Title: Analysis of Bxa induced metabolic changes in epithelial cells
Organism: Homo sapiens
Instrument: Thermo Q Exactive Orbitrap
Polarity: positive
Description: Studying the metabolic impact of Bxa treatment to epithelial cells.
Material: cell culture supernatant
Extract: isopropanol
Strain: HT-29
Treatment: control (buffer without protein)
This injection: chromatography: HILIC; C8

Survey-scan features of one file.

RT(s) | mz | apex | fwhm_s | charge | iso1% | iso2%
368 | 112.051 | 9.2e5 | 4 | 1 | 3 | -
368 | 250.080 | 2.1e5 | 4 | 1 | 9 | -
368 | 455.189 | 6.6e5 | 3 | 1 | 18 | 3
370 | 353.117 | 5.2e6 | 22 | 1 | 18 | 4
371 | 291.116 | 6.1e5 | 3 | 1 | 15 | 4
371 | 375.099 | 4.5e5 | 20 | 1 | 15 | 5
372 | 126.022 | 2.9e5 | 4 | - | - | -
373 | 144.982 | 2.2e6 | 6 | 1 | 4 | 46
373 | 121.966 | 4.0e5 | 6 | - | - | -
373 | 353.936 | 3.2e5 | 8 | 1 | 4 | 44
374 | 141.959 | 5.0e5 | 1 | - | - | -
376 | 144.982 | 1.4e6 | 3 | - | - | -
379 | 203.053 | 6.5e5 | 6 | 1 | 6 | -
379 | 141.959 | 2.1e5 | 2 | - | - | -
380 | 265.130 | 2.2e5 | 4 | 1 | 13 | -
382 | 196.170 | 2.1e5 | 20 | - | - | -
383 | 144.982 | 5.3e5 | 9 | - | - | -
383 | 372.202 | 2.0e5 | 4 | 1 | 19 | -
383 | 170.081 | 4.4e5 | 3 | - | - | -
384 | 122.096 | 2.3e5 | 25 | - | - | -
385 | 196.170 | 2.2e5 | 4 | 1 | 14 | -
386 | 122.096 | 2.6e5 | 10 | - | - | -
387 | 198.185 | 3.3e5 | 37 | - | - | -
389 | 196.170 | 2.3e5 | 3 | - | - | -
389 | 124.087 | 2.6e5 | 10 | - | - | -
390 | 152.071 | 2.1e5 | 2 | - | - | -
392 | 144.982 | 3.5e5 | 4 | - | - | -
394 | 114.066 | 6.1e6 | 1 | - | - | -
395 | 114.066 | 1.3e7 | 2 | - | - | -
395 | 136.048 | 7.5e5 | 5 | - | - | -
396 | 114.066 | 1.8e7 | 3 | 1 | 0 | -
396 | 249.107 | 2.7e5 | 3 | 1 | 8 | -
396 | 227.125 | 3.8e6 | 3 | 1 | 8 | -
396 | 115.069 | 8.8e5 | 4 | 1 | 1 | -
399 | 205.097 | 8.0e6 | 3 | 1 | 12 | 1
399 | 188.070 | 7.0e6 | 3 | 1 | 12 | 1
399 | 227.079 | 7.5e5 | 2 | 1 | 10 | -
399 | 782.570 | 4.1e5 | 3 | 1 | 48 | -
399 | 249.061 | 3.2e5 | 4 | 1 | 11 | -
399 | 114.066 | 3.5e6 | 2 | - | - | -
400 | 146.092 | 2.0e5 | 1 | 1 | 6 | -
401 | 140.143 | 2.2e5 | 4 | 1 | 8 | -
401 | 788.616 | 2.1e6 | 3 | 1 | 47 | 12
401 | 786.601 | 9.5e5 | 3 | 1 | 49 | -
401 | 784.585 | 3.9e5 | 3 | 1 | 50 | -
402 | 170.081 | 5.9e6 | 12 | 1 | 0 | 1
402 | 152.071 | 5.1e5 | 16 | - | - | -
402 | 774.601 | 2.9e5 | 3 | 1 | 43 | 11
403 | 171.084 | 5.3e5 | 18 | - | - | -
403 | 760.585 | 3.9e6 | 3 | 1 | 47 | 12
403 | 758.570 | 3.9e5 | 3 | 1 | 46 | -
404 | 746.607 | 2.0e5 | 3 | 1 | 44 | 10
405 | 170.081 | 5.9e6 | 6 | - | - | -
405 | 124.087 | 2.1e5 | 3 | - | - | -
406 | 732.554 | 2.2e5 | 3 | 1 | 45 | -
406 | 734.570 | 7.0e5 | 3 | 1 | 45 | 11
406 | 198.185 | 2.9e5 | 11 | - | - | -
406 | 196.170 | 2.1e5 | 7 | - | - | -
407 | 124.087 | 2.3e5 | 4 | - | - | -
407 | 152.071 | 4.4e5 | 2 | - | - | -
409 | 120.081 | 7.1e6 | 1 | - | - | -
409 | 167.089 | 2.2e6 | 1 | - | - | -
411 | 397.112 | 7.0e5 | 5 | 1 | 18 | 2
411 | 118.065 | 2.3e5 | 3 | - | - | -
411 | 465.099 | 2.2e5 | 5 | 1 | 21 | 3
411 | 166.086 | 3.4e7 | 4 | 1 | 10 | -
411 | 120.081 | 1.5e7 | 3 | 1 | 0 | -
411 | 210.050 | 1.4e6 | 5 | 1 | 9 | -
411 | 121.084 | 1.3e6 | 4 | 1 | 3 | -
411 | 103.054 | 9.7e5 | 4 | 1 | 6 | -
411 | 149.060 | 4.2e5 | 4 | 1 | 9 | -
411 | 131.049 | 3.7e5 | 4 | 1 | 9 | -
411 | 584.172 | 3.6e5 | 3 | 1 | 33 | 5
411 | 188.068 | 3.4e5 | 4 | 1 | 8 | -
412 | 174.136 | 2.8e6 | 4 | 1 | 9 | -
412 | 128.131 | 6.4e5 | 3 | 1 | 7 | -
412 | 173.130 | 2.7e5 | 3 | - | - | -
413 | 120.081 | 1.1e7 | 2 | - | - | -
415 | 136.076 | 4.7e5 | 1 | - | - | -
415 | 170.081 | 6.0e6 | 2 | - | - | -
417 | 182.081 | 9.0e6 | 4 | 1 | 10 | 1
417 | 165.055 | 2.2e6 | 4 | 1 | 9 | 1
417 | 136.076 | 1.4e6 | 4 | 1 | 9 | -
417 | 226.045 | 9.3e5 | 6 | 1 | 9 | -
417 | 204.063 | 8.9e5 | 3 | 1 | 9 | -
417 | 123.044 | 4.2e5 | 3 | 1 | 7 | -
417 | 429.101 | 3.9e5 | 5 | 1 | 19 | -
417 | 147.044 | 3.2e5 | 3 | 1 | 9 | -
417 | 119.049 | 2.4e5 | 4 | 1 | 7 | -
417 | 632.157 | 2.3e5 | 4 | 1 | 30 | 5
417 | 166.058 | 2.1e5 | 1 | 1 | 4 | -
417 | 198.185 | 2.2e5 | 2 | - | - | -
419 | 267.145 | 5.0e5 | 4 | 1 | 13 | -
420 | 365.278 | 2.1e5 | 2 | 1 | 21 | -
420 | 288.290 | 4.7e5 | 11 | - | - | -
420 | 171.084 | 6.7e5 | 10 | - | - | -
421 | 170.081 | 7.7e6 | 7 | - | - | -
421 | 152.071 | 6.7e5 | 10 | - | - | -
421 | 198.185 | 2.6e5 | 7 | - | - | -
421 | 196.170 | 2.1e5 | 23 | - | - | -
422 | 214.090 | 1.0e6 | 37 | - | - | -
423 | 86.096 | 6.2e5 | 1 | - | - | -
423 | 132.102 | 3.3e6 | 1 | 1 | 0 | -
424 | 312.041 | 2.0e5 | 6 | - | - | -
425 | 86.096 | 4.5e6 | 2 | - | - | -
426 | 132.102 | 1.7e7 | 1 | 1 | 7 | -
426 | 86.096 | 6.0e6 | 3 | 1 | 6 | -
426 | 132.102 | 1.7e7 | 4 | 1 | 7 | -
426 | 176.066 | 7.1e5 | 6 | 1 | 6 | -
428 | 787.669 | 3.6e5 | 4 | 1 | 47 | 13
428 | 785.654 | 3.0e5 | 4 | 1 | 50 | -
428 | 133.032 | 7.0e5 | 1 | - | - | -
429 | 150.058 | 4.3e6 | 1 | - | - | -
429 | 86.096 | 3.9e6 | 4 | - | - | -
429 | 167.093 | 4.9e5 | 1 | - | - | -
429 | 198.185 | 2.1e5 | 4 | - | - | -
429 | 171.084 | 2.3e5 | 3 | 1 | 3 | -
429 | 170.081 | 2.7e6 | 5 | 1 | 0 | 1
429 | 152.070 | 2.2e5 | 5 | 1 | 7 | -
430 | 194.022 | 9.2e5 | 4 | 1 | 5 | 4
430 | 365.056 | 3.0e5 | 3 | 1 | 9 | 9
430 | 150.058 | 7.3e6 | 2 | 1 | 0 | 5
430 | 132.102 | 4.1e6 | 1 | - | - | -
430 | 133.032 | 2.6e6 | 4 | 1 | 0 | 5
430 | 104.053 | 7.2e5 | 4 | 1 | 4 | 4
430 | 151.062 | 4.2e5 | 4 | 1 | 6 | 4
432 | 86.096 | 5.6e6 | 1 | 1 | 0 | -
432 | 132.102 | 1.7e7 | 3 | - | - | -
432 | 150.058 | 5.1e6 | 2 | - | - | -
433 | 86.096 | 7.5e6 | 2 | 1 | 0 | -
433 | 87.100 | 5.0e5 | 5 | 1 | 2 | -
434 | 132.102 | 1.7e7 | 2 | 1 | 7 | -
434 | 86.096 | 7.6e6 | 2 | 1 | 0 | -
434 | 176.066 | 7.3e5 | 9 | - | - | -
435 | 731.606 | 3.4e5 | 4 | 1 | 47 | 10
435 | 132.102 | 1.4e7 | 2 | - | - | -
435 | 86.096 | 4.7e6 | 1 | 1 | 0 | -
436 | 86.096 | 5.6e6 | 3 | - | - | -
437 | 171.085 | 2.1e5 | 1 | - | - | -
437 | 198.185 | 2.3e5 | 6 | - | - | -
438 | 170.081 | 3.2e6 | 4 | 1 | 9 | -
438 | 152.071 | 2.7e5 | 4 | 1 | 8 | -
438 | 288.290 | 2.5e5 | 5 | 1 | 17 | -
438 | 703.575 | 1.8e6 | 3 | 1 | 43 | 9
438 | 725.557 | 1.0e6 | 3 | 1 | 41 | 9
438 | 793.545 | 2.6e5 | 3 | 1 | 45 | 11
439 | 226.952 | 1.1e6 | 1 | - | - | -
439 | 312.041 | 5.0e5 | 3 | 1 | 8 | -
439 | 701.560 | 2.0e5 | 3 | 1 | 42 | -
439 | 90.977 | 8.9e5 | 1 | - | - | -
440 | 90.977 | 2.4e6 | 1 | - | - | -
442 | 90.977 | 4.9e6 | 4 | 1 | 1 | -
443 | 226.951 | 3.8e7 | 6 | 1 | 3 | 1
443 | 158.964 | 8.8e6 | 6 | 1 | 2 | 1
443 | 90.977 | 4.6e6 | 2 | 1 | 1 | -
443 | 294.939 | 3.4e6 | 6 | 1 | 4 | 1
443 | 736.858 | 6.0e5 | 4 | 1 | 10 | -
443 | 430.914 | 1.1e7 | 6 | 1 | 7 | -
443 | 362.927 | 9.9e6 | 6 | 1 | 6 | 2
443 | 498.902 | 6.9e6 | 6 | 1 | 8 | 3
443 | 566.889 | 4.7e6 | 5 | 1 | 9 | 3
443 | 634.877 | 3.4e6 | 5 | 1 | 10 | 4
443 | 702.864 | 2.6e6 | 5 | 1 | 12 | 3
443 | 770.851 | 1.8e6 | 5 | 1 | 13 | 4
443 | 668.870 | 3.5e5 | 5 | 1 | 9 | -
445 | 90.977 | 3.0e6 | 2 | - | - | -
445 | 90.977 | 4.1e6 | 2 | - | - | -
446 | 90.977 | 2.7e6 | 2 | - | - | -
449 | 118.086 | 4.8e5 | 1 | - | - | -
449 | 335.106 | 3.8e6 | 3 | 1 | 18 | 4
449 | 357.088 | 8.2e5 | 3 | 1 | 16 | 4
449 | 379.070 | 7.4e5 | 3 | 1 | 17 | 4
449 | 447.058 | 4.3e5 | 3 | 1 | 18 | 4
449 | 469.040 | 3.7e5 | 3 | 1 | 16 | 4
450 | 162.050 | 2.3e6 | 1 | - | - | -
450 | 90.977 | 9.3e5 | 3 | - | - | -
450 | 72.081 | 1.3e6 | 1 | - | - | -
450 | 501.988 | 3.6e5 | 6 | 1 | 10 | 3
451 | 162.050 | 6.4e6 | 1 | - | - | -
451 | 72.081 | 1.7e6 | 1 | - | - | -
451 | 434.000 | 5.2e5 | 6 | 1 | 9 | 2
451 | 366.013 | 4.7e5 | 6 | 1 | 8 | -
451 | 298.025 | 3.1e6 | 6 | 1 | 7 | 1
451 | 72.081 | 2.3e6 | 1 | 1 | 5 | -
451 | 118.086 | 7.8e6 | 2 | 1 | 0 | -
451 | 230.038 | 6.7e5 | 5 | 1 | 6 | 1
451 | 573.061 | 2.1e5 | 5 | 1 | 17 | 4
452 | 162.050 | 6.7e6 | 1 | 1 | 5 | -
452 | 72.081 | 2.7e6 | 1 | 1 | 4 | -
452 | 437.086 | 5.8e5 | 4 | 1 | 12 | 2
452 | 90.977 | 4.6e5 | 1 | - | - | -
452 | 505.074 | 3.8e5 | 4 | 1 | 13 | 3
452 | 72.081 | 2.8e6 | 2 | 1 | 4 | -
452 | 301.111 | 9.3e5 | 4 | 1 | 11 | 1
452 | 369.099 | 5.5e5 | 5 | 1 | 11 | 1
452 | 119.089 | 4.7e5 | 4 | 1 | 2 | -
452 | 576.147 | 2.4e5 | 4 | 1 | 18 | 4
452 | 508.160 | 2.3e5 | 4 | 1 | 17 | 3
452 | 80.131 | 2.2e5 | 1 | - | - | -
452 | 118.086 | 8.2e6 | 2 | 1 | 0 | -
